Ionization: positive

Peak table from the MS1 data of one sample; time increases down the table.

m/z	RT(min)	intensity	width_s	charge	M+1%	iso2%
495.127	4.96	2.1e1	3	-	-	-
991.295	4.97	1.0e1	3	-	-	-
273.175	4.98	1.3e1	6	-	-	-
139.988	4.99	7.4e0	6	-	-	-
742.179	4.99	4.1e0	3	-	-	-
624.286	5.00	2.0e1	6	-	-	-
145.934	5.00	1.4e1	14	-	-	-
110.020	5.00	1.2e1	8	-	-	-
156.971	5.00	9.1e0	4	-	-	-
207.101	5.01	1.4e1	4	-	-	-
565.167	5.02	2.0e1	4	-	-	-
102.098	5.02	5.2e0	3	-	-	-
130.011	5.03	6.4e0	10	-	-	-
613.177	5.03	3.0e0	3	-	-	-
595.175	5.04	3.6e1	5	-	-	-
569.316	5.04	2.8e1	4	-	-	-
594.278	5.04	2.6e1	3	-	-	-
642.202	5.04	2.4e1	5	-	-	-
111.986	5.06	1.7e1	4	-	-	-
117.964	5.06	3.0e0	4	-	-	-
100.509	5.07	1.2e1	13	-	-	-
149.960	5.07	4.1e0	4	-	-	-
112.964	5.08	1.1e1	6	-	-	-
832.203	5.08	5.1e0	4	-	-	-
102.015	5.09	6.1e0	5	-	-	-
110.023	5.10	1.1e1	3	-	-	-
163.065	5.10	8.1e0	5	-	-	-
127.042	5.10	7.1e0	4	-	-	-
351.070	5.10	5.1e0	5	-	-	-
137.963	5.10	4.3e0	3	-	-	-
447.193	5.11	1.4e1	4	-	-	-
169.982	5.12	9.1e0	4	-	-	-
182.197	5.12	8.1e0	2	-	-	-
552.269	5.12	2.7e1	2	-	-	-
570.199	5.12	1.1e1	3	-	-	-
391.285	5.12	3.0e0	5	-	-	-
124.965	5.12	2.0e0	5	-	-	-
787.225	5.13	3.4e1	4	-	-	-
139.025	5.13	5.1e0	3	-	-	-
802.238	5.14	3.4e1	4	-	-	-
608.155	5.15	2.0e0	4	-	-	-
138.983	5.16	3.0e0	3	-	-	-
169.978	5.17	1.4e1	6	-	-	-
102.010	5.18	1.2e1	4	-	-	-
117.939	5.18	9.9e0	6	-	-	-
137.991	5.18	3.0e0	6	-	-	-
158.008	5.18	1.8e1	4	-	-	-
139.992	5.18	8.5e0	6	-	-	-
102.030	5.18	4.2e0	7	-	-	-
112.016	5.19	1.9e1	14	-	-	-
126.963	5.19	5.1e0	4	-	-	-
153.968	5.19	2.0e0	3	-	-	-
114.969	5.20	7.1e0	4	-	-	-
100.014	5.22	3.0e0	4	-	-	-
115.967	5.23	1.5e1	7	-	-	-
110.018	5.23	1.5e1	11	-	-	-
520.219	5.23	6.1e0	4	-	-	-
186.963	5.23	3.0e1	3	-	-	-
111.521	5.23	7.1e0	3	-	-	-
209.161	5.23	7.1e0	4	-	-	-
111.990	5.24	1.4e1	3	-	-	-
550.256	5.25	3.4e1	7	-	-	-
171.995	5.25	1.3e1	3	-	-	-
171.999	5.26	1.0e1	5	-	-	-
829.175	5.27	1.9e1	5	-	-	-
1530.304	5.29	3.3e1	3	-	-	-
792.618	5.29	8.1e0	3	-	-	-
1532.306	5.29	2.0e1	3	-	-	-
494.716	5.29	1.7e1	4	-	-	-
634.105	5.29	1.4e1	3	-	-	-
100.513	5.29	1.0e1	11	-	-	-
156.970	5.29	8.1e0	4	-	-	-
100.509	5.30	8.1e0	6	-	-	-
522.256	5.31	2.7e1	7	-	-	-
149.958	5.32	6.1e0	5	-	-	-
111.984	5.34	1.1e1	5	-	-	-
187.959	5.36	4.1e0	5	-	-	-
100.512	5.37	1.4e1	11	-	-	-
143.043	5.37	6.1e0	4	-	-	-
158.003	5.38	1.6e1	10	-	-	-
112.020	5.38	1.5e1	8	-	-	-
102.025	5.38	8.1e0	4	-	-	-
191.143	5.38	4.1e0	6	-	-	-
159.968	5.39	1.1e1	6	-	-	-
520.240	5.40	3.2e1	7	-	-	-
149.952	5.40	4.7e0	4	-	-	-
117.936	5.42	6.1e0	6	-	-	-
110.023	5.43	1.0e1	3	-	-	-
111.520	5.43	7.1e0	2	-	-	-
102.103	5.43	4.1e0	4	-	-	-
110.518	5.43	3.0e0	4	-	-	-
149.026	5.44	6.1e0	7	-	-	-
662.222	5.45	4.1e0	3	-	-	-
112.520	5.45	4.1e0	4	-	-	-
139.992	5.46	7.5e0	4	-	-	-
147.967	5.46	4.1e0	8	-	-	-
128.036	5.46	3.0e0	3	-	-	-
110.020	5.47	1.7e1	5	-	-	-
815.227	5.47	4.1e0	5	-	-	-
258.877	5.48	4.1e0	4	-	-	-
171.998	5.49	1.1e1	5	-	-	-
112.963	5.49	1.0e1	5	-	-	-
111.983	5.51	2.3e1	7	-	-	-
117.944	5.52	8.1e0	3	-	-	-
177.057	5.52	7.4e0	4	-	-	-
789.102	5.52	4.1e0	4	-	-	-
754.260	5.53	2.6e1	5	-	-	-
771.233	5.53	2.1e1	5	-	-	-
711.192	5.53	1.3e1	2	-	-	-
112.020	5.54	2.1e1	8	-	-	-
463.116	5.55	8.1e0	4	-	-	-
241.892	5.56	1.0e1	4	-	-	-
156.967	5.56	8.1e0	9	-	-	-
102.017	5.56	8.1e0	8	-	-	-
258.890	5.57	7.1e0	4	-	-	-
102.509	5.57	3.0e0	4	-	-	-
102.046	5.58	2.0e0	4	-	-	-
743.201	5.59	3.0e0	5	-	-	-
112.017	5.60	2.1e1	23	-	-	-
186.961	5.61	3.4e1	5	-	-	-
149.952	5.61	7.1e0	4	-	-	-
126.960	5.61	7.1e0	4	-	-	-
110.024	5.62	1.4e1	4	-	-	-
154.991	5.62	1.1e1	4	-	-	-
158.011	5.62	1.7e1	5	-	-	-
201.017	5.62	7.1e0	6	-	-	-
102.093	5.62	6.1e0	4	-	-	-
251.182	5.62	3.0e0	5	-	-	-
491.117	5.64	9.1e0	4	-	-	-
494.155	5.64	8.1e0	4	-	-	-
113.021	5.64	6.8e0	3	-	-	-
588.074	5.64	5.1e0	5	-	-	-
213.903	5.64	3.0e0	4	-	-	-
102.015	5.65	9.1e0	4	-	-	-
149.023	5.65	6.1e0	5	-	-	-
720.221	5.66	1.9e1	3	-	-	-
623.145	5.66	3.0e0	5	-	-	-
129.951	5.67	5.0e0	5	-	-	-
116.973	5.67	3.0e0	4	-	-	-
568.194	5.67	1.1e1	3	-	-	-
110.020	5.68	1.6e1	8	-	-	-
741.219	5.69	2.2e1	5	-	-	-
149.951	5.69	9.1e0	3	-	-	-
156.971	5.69	9.1e0	3	-	-	-
102.091	5.69	5.2e0	4	-	-	-
113.011	5.69	4.1e0	5	-	-	-
171.156	5.69	4.1e0	4	-	-	-
100.014	5.69	2.0e0	4	-	-	-
742.184	5.70	1.7e1	4	-	-	-
238.933	5.70	2.0e0	5	-	-	-
515.253	5.72	1.7e1	4	-	-	-
143.958	5.72	7.1e0	6	-	-	-
184.983	5.72	6.2e0	4	-	-	-
509.150	5.72	4.1e0	3	-	-	-
713.218	5.72	3.0e0	4	-	-	-
169.986	5.73	1.7e1	4	-	-	-
887.250	5.73	2.0e0	3	-	-	-
186.958	5.74	3.0e1	4	-	-	-
158.009	5.75	2.0e1	9	-	-	-
172.000	5.76	1.3e1	5	-	-	-
140.994	5.76	6.1e0	8	-	-	-
114.974	5.77	1.1e1	4	-	-	-
798.691	5.77	2.0e0	4	-	-	-
516.180	5.77	2.0e0	4	-	-	-
113.014	5.78	6.1e0	3	-	-	-
126.991	5.79	2.0e0	3	-	-	-
141.014	5.79	2.0e0	4	-	-	-
145.935	5.81	1.5e1	3	-	-	-
131.967	5.81	4.1e0	6	-	-	-
115.967	5.82	1.9e1	4	-	-	-
111.523	5.83	1.1e1	5	-	-	-
112.961	5.84	1.4e1	6	-	-	-
154.993	5.85	1.8e1	4	-	-	-
186.958	5.86	3.7e1	3	-	-	-
111.514	5.86	6.1e0	5	-	-	-
100.018	5.86	4.1e0	7	-	-	-
124.958	5.89	5.1e0	5	-	-	-
139.041	5.89	2.2e1	3	-	-	-
111.518	5.90	6.1e0	8	-	-	-
121.033	5.91	1.1e1	4	-	-	-
149.021	5.91	4.1e0	5	-	-	-
110.019	5.92	1.8e1	3	-	-	-
115.970	5.92	1.7e1	8	-	-	-
112.956	5.92	1.2e1	3	-	-	-
340.301	5.93	7.1e0	6	-	-	-
114.974	5.94	1.1e1	7	-	-	-
745.220	5.94	1.6e1	6	-	-	-
159.967	5.95	1.2e1	4	-	-	-
208.943	5.95	6.1e0	5	-	-	-
687.207	5.96	2.4e1	3	-	-	-
111.981	5.97	1.7e1	4	-	-	-
241.893	5.97	9.1e0	6	-	-	-
102.030	5.98	7.1e0	3	-	-	-
187.953	5.99	4.1e0	3	-	-	-
1466.032	6.00	6.1e0	5	-	-	-
171.995	6.00	1.3e1	4	-	-	-
158.007	6.02	1.5e1	5	-	-	-
156.964	6.02	7.1e0	4	-	-	-
112.520	6.02	6.1e0	7	-	-	-
143.037	6.02	4.1e0	6	-	-	-
169.981	6.03	1.6e1	8	-	-	-
776.231	6.03	1.3e1	4	-	-	-
130.014	6.03	8.1e0	9	-	-	-
632.187	6.03	4.1e0	3	-	-	-
112.960	6.04	2.2e1	3	-	-	-
115.964	6.04	1.4e1	4	-	-	-
147.971	6.05	3.6e0	3	-	-	-
100.010	6.05	5.1e0	7	-	-	-
775.200	6.06	2.7e1	5	-	-	-
100.019	6.06	4.1e0	6	-	-	-
110.019	6.07	2.0e1	8	-	-	-
155.001	6.09	1.5e1	6	-	-	-
111.523	6.09	8.1e0	5	-	-	-
145.936	6.10	1.6e1	6	-	-	-
159.969	6.10	1.2e1	6	-	-	-
139.987	6.10	1.2e1	6	-	-	-
114.974	6.10	1.0e1	4	-	-	-
100.507	6.12	1.3e1	3	-	-	-
565.168	6.13	4.1e0	5	-	-	-
111.985	6.16	2.4e1	10	-	-	-
158.003	6.16	1.8e1	12	-	-	-
102.092	6.16	1.0e1	6	-	-	-
126.961	6.16	6.1e0	4	-	-	-
125.964	6.17	4.1e0	3	-	-	-
101.509	6.18	3.0e0	7	-	-	-
117.938	6.19	7.1e0	6	-	-	-
303.884	6.19	6.1e0	4	-	-	-
100.010	6.19	5.1e0	3	-	-	-
114.971	6.20	1.1e1	4	-	-	-
117.959	6.20	1.0e1	4	-	-	-
137.990	6.20	4.1e0	4	-	-	-
154.990	6.22	1.3e1	5	-	-	-
241.888	6.22	8.1e0	4	-	-	-
171.155	6.22	5.1e0	5	-	-	-
1284.625	6.22	2.0e0	4	-	-	-
110.023	6.23	1.7e1	5	-	-	-
171.998	6.23	1.7e1	6	-	-	-
113.017	6.23	5.1e0	4	-	-	-
139.957	6.23	2.0e0	5	-	-	-
659.206	6.24	6.1e0	3	-	-	-
404.829	6.24	3.0e0	4	-	-	-
689.223	6.27	2.8e1	4	-	-	-
100.508	6.27	1.5e1	6	-	-	-
111.520	6.27	9.1e0	6	-	-	-
137.985	6.27	5.0e0	6	-	-	-
287.058	6.28	2.3e1	4	-	-	-
147.971	6.28	2.0e0	4	-	-	-
158.007	6.29	2.0e1	8	-	-	-
430.134	6.29	1.8e1	5	-	-	-
184.992	6.29	7.1e0	3	-	-	-
102.093	6.29	7.1e0	4	-	-	-
401.163	6.29	4.1e0	4	-	-	-
155.983	6.30	4.1e0	3	-	-	-
151.951	6.30	3.0e0	4	-	-	-
1570.977	6.30	2.0e0	4	-	-	-
170.980	6.31	3.0e0	7	-	-	-
697.243	6.31	2.0e0	5	-	-	-
243.882	6.32	3.0e0	6	-	-	-
112.518	6.33	6.8e0	7	-	-	-
283.247	6.33	3.0e0	4	-	-	-
130.012	6.33	1.0e1	4	-	-	-
147.971	6.33	2.0e0	4	-	-	-
102.012	6.34	8.1e0	4	-	-	-
161.137	6.34	5.1e0	5	-	-	-
103.952	6.34	2.0e0	7	-	-	-
442.272	6.35	1.3e1	3	-	-	-
475.134	6.35	1.0e1	4	-	-	-
158.004	6.36	1.5e1	3	-	-	-
111.522	6.36	1.2e1	3	-	-	-
137.979	6.36	5.1e0	4	-	-	-
131.963	6.36	3.0e0	3	-	-	-
165.988	6.37	6.1e0	4	-	-	-
129.955	6.37	5.1e0	5	-	-	-
149.950	6.38	5.7e0	9	-	-	-
169.979	6.40	1.6e1	15	-	-	-
159.968	6.40	1.1e1	6	-	-	-
137.990	6.40	6.9e0	5	-	-	-
113.020	6.40	4.4e0	8	-	-	-
100.006	6.40	4.1e0	6	-	-	-
127.970	6.40	4.1e0	6	-	-	-
102.090	6.41	6.1e0	6	-	-	-
171.150	6.41	3.0e0	3	-	-	-
110.521	6.41	3.0e0	6	-	-	-
114.972	6.43	1.3e1	4	-	-	-
102.012	6.43	1.1e1	3	-	-	-
730.224	6.44	7.6e0	2	-	-	-
223.993	6.45	4.1e0	4	-	-	-
102.134	6.45	3.0e0	4	-	-	-
124.957	6.45	3.0e0	3	-	-	-
145.937	6.46	1.3e1	3	-	-	-
154.988	6.46	1.2e1	5	-	-	-
111.523	6.46	1.0e1	6	-	-	-
141.002	6.46	4.7e0	10	-	-	-
253.151	6.46	3.0e0	4	-	-	-
115.967	6.47	2.2e1	29	-	-	-
100.511	6.47	1.9e1	3	-	-	-
111.519	6.47	5.1e0	4	-	-	-
213.886	6.47	2.0e0	5	-	-	-
156.963	6.48	8.9e0	4	-	-	-
258.890	6.49	1.2e1	7	-	-	-
110.517	6.49	4.1e0	5	-	-	-
111.986	6.50	2.3e1	11	-	-	-
143.962	6.53	1.6e1	2	-	-	-
112.521	6.54	7.1e0	6	-	-	-
133.103	6.55	4.1e0	5	-	-	-
117.959	6.55	8.1e0	5	-	-	-
102.126	6.55	4.3e0	4	-	-	-
111.080	6.55	3.0e0	3	-	-	-
145.936	6.56	1.4e1	3	-	-	-
100.012	6.56	7.1e0	6	-	-	-
148.976	6.56	4.1e0	3	-	-	-
165.983	6.56	3.0e0	5	-	-	-
101.508	6.58	3.0e0	8	-	-	-
153.011	6.59	3.0e0	4	-	-	-
119.964	6.59	3.0e0	5	-	-	-
113.015	6.60	7.1e0	8	-	-	-
143.935	6.60	3.0e0	4	-	-	-
169.978	6.60	2.3e1	9	-	-	-
111.986	6.60	2.0e1	8	-	-	-
114.976	6.60	8.4e0	3	-	-	-
149.023	6.61	5.1e0	4	-	-	-
137.987	6.63	6.1e0	4	-	-	-
153.975	6.64	4.1e0	4	-	-	-
126.958	6.65	5.1e0	6	-	-	-
159.968	6.66	1.3e1	9	-	-	-
241.889	6.66	1.1e1	9	-	-	-
101.008	6.66	3.0e0	6	-	-	-
176.977	6.67	5.1e0	4	-	-	-
208.944	6.68	6.3e0	4	-	-	-
102.087	6.68	5.1e0	5	-	-	-
100.512	6.69	1.3e1	3	-	-	-
199.992	6.70	6.1e0	5	-	-	-
112.955	6.71	1.3e1	5	-	-	-
241.885	6.71	1.2e1	5	-	-	-
112.521	6.71	6.1e0	6	-	-	-
102.507	6.71	4.1e0	6	-	-	-
113.013	6.73	4.1e0	5	-	-	-
143.044	6.73	4.1e0	4	-	-	-
100.508	6.74	1.5e1	10	-	-	-
139.019	6.74	4.1e0	4	-	-	-
158.004	6.76	1.7e1	5	-	-	-
128.040	6.76	2.0e0	7	-	-	-
149.958	6.79	1.1e1	3	-	-	-
208.943	6.79	6.1e0	4	-	-	-
142.976	6.80	7.1e0	5	-	-	-
148.975	6.80	3.0e0	6	-	-	-
130.011	6.81	1.0e1	5	-	-	-
102.127	6.81	4.1e0	3	-	-	-
258.894	6.82	9.1e0	5	-	-	-
158.007	6.82	1.8e1	5	-	-	-
143.961	6.82	9.2e0	4	-	-	-
149.031	6.82	5.1e0	9	-	-	-
182.984	6.83	1.3e1	7	-	-	-
117.966	6.83	8.3e0	6	-	-	-
100.013	6.83	6.1e0	3	-	-	-
195.927	6.83	3.0e0	4	-	-	-
115.965	6.84	1.7e1	20	-	-	-
113.022	6.84	7.1e0	5	-	-	-
153.988	6.84	5.1e0	3	-	-	-
128.033	6.84	3.0e0	3	-	-	-
112.961	6.85	1.4e1	9	-	-	-
171.992	6.87	1.4e1	6	-	-	-
112.017	6.88	3.3e1	46	-	-	-
176.968	6.88	3.0e0	3	-	-	-
693.253	6.88	2.0e0	5	-	-	-
102.129	6.92	3.0e0	3	-	-	-
145.932	6.93	2.2e1	6	-	-	-
112.519	6.93	5.1e0	5	-	-	-
142.958	6.93	3.3e0	3	-	-	-
171.996	6.94	1.6e1	3	-	-	-
129.955	6.94	4.1e0	4	-	-	-
179.066	6.94	2.0e0	5	-	-	-
154.993	6.95	1.9e1	4	-	-	-
125.970	6.96	6.8e0	4	-	-	-
199.989	6.96	4.1e0	4	-	-	-
497.149	6.98	2.5e1	4	-	-	-
169.980	6.98	1.9e1	4	-	-	-
599.306	6.98	1.2e1	6	-	-	-
141.002	6.98	6.1e0	4	-	-	-
158.003	6.99	1.5e1	4	-	-	-
129.947	6.99	2.0e0	5	-	-	-
113.022	7.00	6.1e0	4	-	-	-
102.086	7.00	5.1e0	8	-	-	-
102.092	7.01	7.1e0	3	-	-	-
303.879	7.02	6.1e0	5	-	-	-
171.147	7.02	4.1e0	4	-	-	-
600.360	7.02	4.1e0	4	-	-	-
109.019	7.02	2.0e0	5	-	-	-
158.008	7.03	1.6e1	3	-	-	-
111.521	7.03	1.3e1	3	-	-	-
100.014	7.03	4.1e0	2	-	-	-
179.011	7.04	2.0e0	4	-	-	-
159.969	7.04	1.4e1	5	-	-	-
171.991	7.04	1.4e1	8	-	-	-
124.959	7.04	4.1e0	2	-	-	-
130.010	7.07	8.1e0	6	-	-	-
109.527	7.07	2.0e0	4	-	-	-
117.941	7.08	8.1e0	4	-	-	-
126.956	7.08	7.1e0	3	-	-	-
143.960	7.09	1.1e1	6	-	-	-
